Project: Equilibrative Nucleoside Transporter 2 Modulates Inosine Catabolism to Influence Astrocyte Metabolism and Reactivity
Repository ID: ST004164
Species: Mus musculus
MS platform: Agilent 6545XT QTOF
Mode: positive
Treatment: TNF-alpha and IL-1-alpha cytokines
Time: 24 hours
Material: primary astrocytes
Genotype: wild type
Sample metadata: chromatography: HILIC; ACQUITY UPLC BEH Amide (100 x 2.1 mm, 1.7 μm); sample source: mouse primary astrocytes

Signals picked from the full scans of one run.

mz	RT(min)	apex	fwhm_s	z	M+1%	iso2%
99.081	2.64	3.3e3	45	-	-	-
118.087	2.66	4.6e5	10	-	-	-
111.091	2.67	5.9e3	46	-	-	-
167.107	2.67	1.2e3	44	-	-	-
148.004	2.68	5.4e3	8	-	-	-
523.046	2.68	1.8e3	4	-	-	-
398.032	2.68	1.4e3	5	-	-	-
204.116	2.69	3.1e4	3	1	7	3
187.090	2.69	8.2e3	3	1	7	15
173.074	2.69	5.8e3	3	1	8	-
156.048	2.69	5.8e3	3	1	7	-
170.129	2.69	4.4e3	3	1	10	-
89.042	2.69	3.0e3	3	-	-	-
114.037	2.69	1.9e3	2	-	-	-
251.036	2.69	1.7e3	5	-	-	-
130.050	2.70	7.1e3	4	-	-	-
211.069	2.70	4.0e3	3	-	-	-
84.045	2.70	2.9e3	4	-	-	-
224.128	2.71	4.4e3	46	1	13	-
335.106	2.71	1.5e3	3	-	-	-
273.174	2.73	3.3e4	2	1	10	3
90.091	2.74	1.8e4	4	1	4	-
136.075	2.74	3.8e3	8	-	-	-
182.081	2.75	2.1e3	8	-	-	-
125.107	2.75	1.8e3	47	-	-	-
72.081	2.76	8.6e3	11	-	-	-
74.096	2.77	1.5e4	2	-	-	-
129.102	2.77	3.1e3	5	-	-	-
262.164	2.77	2.9e3	8	-	-	-
165.054	2.77	2.6e3	8	-	-	-
103.086	2.78	2.0e3	9	-	-	-
185.960	2.78	1.6e3	27	-	-	-
276.137	2.78	1.4e3	6	-	-	-
169.985	2.80	6.1e3	27	-	-	-
97.076	2.80	2.4e3	46	-	-	-
99.092	2.81	2.3e3	2	-	-	-
138.055	2.81	1.0e4	6	-	-	-
215.223	2.82	2.1e4	6	-	-	-
112.112	2.82	2.8e3	6	-	-	-
146.165	2.83	7.7e3	6	1	7	-
129.138	2.83	7.2e3	6	1	8	-
203.223	2.83	3.9e3	5	1	10	-
229.155	2.83	1.5e3	6	-	-	-
241.154	2.83	1.2e3	3	-	-	-
170.129	2.84	3.9e3	1	-	-	-
59.060	2.84	2.7e3	2	-	-	-
104.108	2.87	7.5e6	4	1	5	-
60.081	2.87	6.5e3	4	-	-	-
88.076	2.87	3.6e3	4	-	-	-
147.118	2.88	2.9e3	7	-	-	-
148.114	2.90	1.5e4	7	1	5	-
138.055	2.92	1.9e3	4	-	-	-
128.953	2.92	1.4e3	12	-	-	-
200.094	2.94	1.6e3	10	-	-	-
134.118	2.94	1.4e3	3	-	-	-
227.187	2.96	2.1e3	7	1	16	-
118.086	2.97	5.3e3	21	-	-	-
120.102	3.02	2.2e3	10	-	-	-
126.022	3.03	5.4e4	4	1	2	3
148.004	3.03	5.4e3	5	-	-	-
523.046	3.03	1.6e3	4	-	-	-
59.060	3.04	2.8e3	8	-	-	-
251.036	3.04	2.2e3	3	-	-	-
108.012	3.04	1.6e3	6	-	-	-
114.092	3.08	3.5e3	5	-	-	-
138.091	3.09	4.0e3	22	-	-	-
131.117	3.09	1.5e3	5	-	-	-
200.175	3.11	1.1e4	5	1	10	7
94.065	3.11	5.9e3	8	-	-	-
157.134	3.11	5.5e3	5	1	9	-
92.050	3.11	2.5e3	8	-	-	-
124.025	3.11	1.5e3	24	-	-	-
186.160	3.11	1.3e3	4	-	-	-
137.071	3.11	1.9e5	7	1	5	1
143.117	3.11	2.4e3	5	-	-	-
82.998	3.12	1.6e3	12	-	-	-
70.065	3.13	4.0e3	11	-	-	-
116.071	3.15	6.1e4	9	1	4	-
112.112	3.15	1.2e4	22	-	-	-
110.096	3.15	1.6e3	22	-	-	-
90.091	3.15	1.5e3	6	-	-	-
139.123	3.16	4.0e3	22	-	-	-
227.223	3.16	4.7e4	21	1	9	1
158.165	3.16	3.1e4	13	-	-	-
98.096	3.16	8.5e3	22	1	8	-
98.975	3.16	8.1e3	23	-	-	-
85.085	3.16	2.4e3	14	-	-	-
146.165	3.17	4.0e4	13	-	-	-
72.081	3.17	1.2e4	22	-	-	-
83.060	3.17	2.1e3	21	-	-	-
130.050	3.18	3.2e3	4	-	-	-
84.045	3.18	1.2e3	5	-	-	-
141.138	3.19	8.8e3	22	-	-	-
58.065	3.19	2.7e3	12	-	-	-
97.076	3.20	1.8e3	22	-	-	-
103.955	3.20	1.2e3	13	-	-	-
290.128	3.21	4.1e3	7	1	12	-
111.091	3.21	3.6e3	23	-	-	-
159.168	3.21	2.6e3	13	-	-	-
86.060	3.21	1.5e3	12	-	-	-
89.108	3.21	1.3e4	14	1	5	-
115.123	3.21	3.8e3	22	-	-	-
176.092	3.21	2.8e3	7	-	-	-
82.065	3.21	1.3e3	22	-	-	-
116.107	3.22	4.0e3	10	-	-	-
128.953	3.22	3.5e3	10	-	-	-
194.102	3.22	1.2e3	7	-	-	-
99.081	3.23	2.1e3	12	-	-	-
125.107	3.24	1.6e3	22	-	-	-
84.081	3.25	6.1e4	21	-	-	-
127.123	3.25	9.8e3	21	-	-	-
147.169	3.25	2.5e3	14	-	-	-
144.927	3.25	2.1e3	11	-	-	-
215.223	3.26	1.0e5	22	1	7	-
129.139	3.26	3.7e4	15	1	6	-
224.128	3.26	5.5e3	21	-	-	-
257.197	3.26	3.2e3	3	1	11	-
198.196	3.26	2.1e3	23	-	-	-
203.223	3.26	2.7e4	22	1	7	-
160.901	3.26	4.6e3	3	-	-	-
298.813	3.27	1.3e3	2	-	-	-
314.786	3.28	4.3e3	2	-	-	-
370.752	3.28	2.6e3	2	-	-	-
452.698	3.28	1.8e3	2	-	-	-
316.784	3.28	1.5e3	2	-	-	-
412.763	3.29	2.1e3	2	-	-	-
176.875	3.30	1.3e5	3	1	1	15
94.930	3.30	1.9e4	4	-	-	-
96.928	3.30	2.6e3	4	-	-	-
526.771	3.30	2.0e3	2	-	-	-
330.817	3.30	1.8e3	2	-	-	-
608.716	3.30	1.7e3	3	-	-	-
510.740	3.30	1.6e3	2	-	-	-
428.794	3.30	1.4e3	2	-	-	-
470.805	3.31	4.1e3	4	1	9	43
290.883	3.31	3.4e3	4	-	-	-
706.692	3.31	1.3e3	2	1	45	95
568.782	3.31	7.1e3	4	1	7	42
372.829	3.31	5.4e3	4	1	7	31
486.837	3.31	1.9e3	4	-	-	-
192.906	3.31	1.9e3	4	-	-	-
804.669	3.31	1.5e3	3	1	43	99
584.812	3.31	1.4e3	5	-	-	-
768.728	3.31	1.2e3	4	-	-	-
666.759	3.32	8.0e3	5	1	11	55
764.735	3.32	6.5e3	5	1	17	67
136.940	3.34	1.5e5	18	1	1	9
960.689	3.34	3.7e3	7	1	38	105
862.712	3.34	3.2e3	7	1	25	84
336.890	3.34	1.6e3	21	-	-	-
234.917	3.35	1.1e5	20	1	2	13
1060.661	3.35	2.0e3	7	1	27	37
1158.639	3.35	1.7e3	9	1	32	42
1058.665	3.35	1.6e3	8	1	37	-
332.895	3.36	1.3e5	20	1	3	19
1156.641	3.36	1.6e3	8	-	-	-
724.801	3.36	1.1e4	18	1	13	49
528.848	3.37	5.5e4	20	-	-	-
630.820	3.37	3.4e3	20	-	-	-
629.824	3.37	1.8e3	20	-	-	-
626.825	3.38	6.4e4	19	1	7	41
430.870	3.38	1.1e4	20	-	-	-
822.777	3.38	8.2e3	19	1	13	57
1020.728	3.38	2.2e3	19	-	-	-
530.846	3.39	1.7e4	20	-	-	-
920.754	3.40	5.7e3	19	1	14	65
529.850	3.41	2.9e3	20	-	-	-
532.844	3.41	2.1e3	20	-	-	-
432.868	3.41	3.1e3	21	-	-	-
1018.729	3.45	2.8e3	19	1	26	-
1116.706	3.45	1.2e3	18	1	44	-
1118.704	3.47	1.3e3	18	-	-	-
512.873	3.66	8.3e3	2	-	-	-
610.850	3.66	7.4e3	1	-	-	-
414.896	3.66	5.8e3	2	-	-	-
316.920	3.66	2.8e4	2	-	-	-
218.943	3.66	1.8e4	2	-	-	-
496.899	3.66	8.1e3	2	-	-	-
398.922	3.66	4.2e3	1	-	-	-
318.918	3.66	3.8e3	2	-	-	-
660.905	3.66	3.0e3	1	-	-	-
220.941	3.66	1.8e3	2	-	-	-
300.946	3.67	2.0e4	2	-	-	-
464.952	3.67	8.2e3	1	-	-	-
562.928	3.67	7.2e3	2	-	-	-
480.926	3.67	6.0e3	1	-	-	-
644.931	3.67	3.9e3	1	-	-	-
726.933	3.67	3.5e3	1	-	-	-
382.948	3.67	3.1e3	1	-	-	-
160.901	3.67	3.1e3	2	-	-	-
808.935	3.67	2.5e3	2	-	-	-
302.945	3.67	1.9e3	2	-	-	-
324.907	3.67	1.2e3	1	-	-	-
448.977	3.68	1.0e4	6	1	8	-
546.954	3.68	7.6e3	2	-	-	-
612.983	3.68	6.6e3	5	-	-	-
628.957	3.68	4.3e3	2	-	-	-
710.960	3.68	4.0e3	2	-	-	-
792.962	3.68	3.5e3	1	-	-	-
956.968	3.68	2.2e3	2	-	-	-
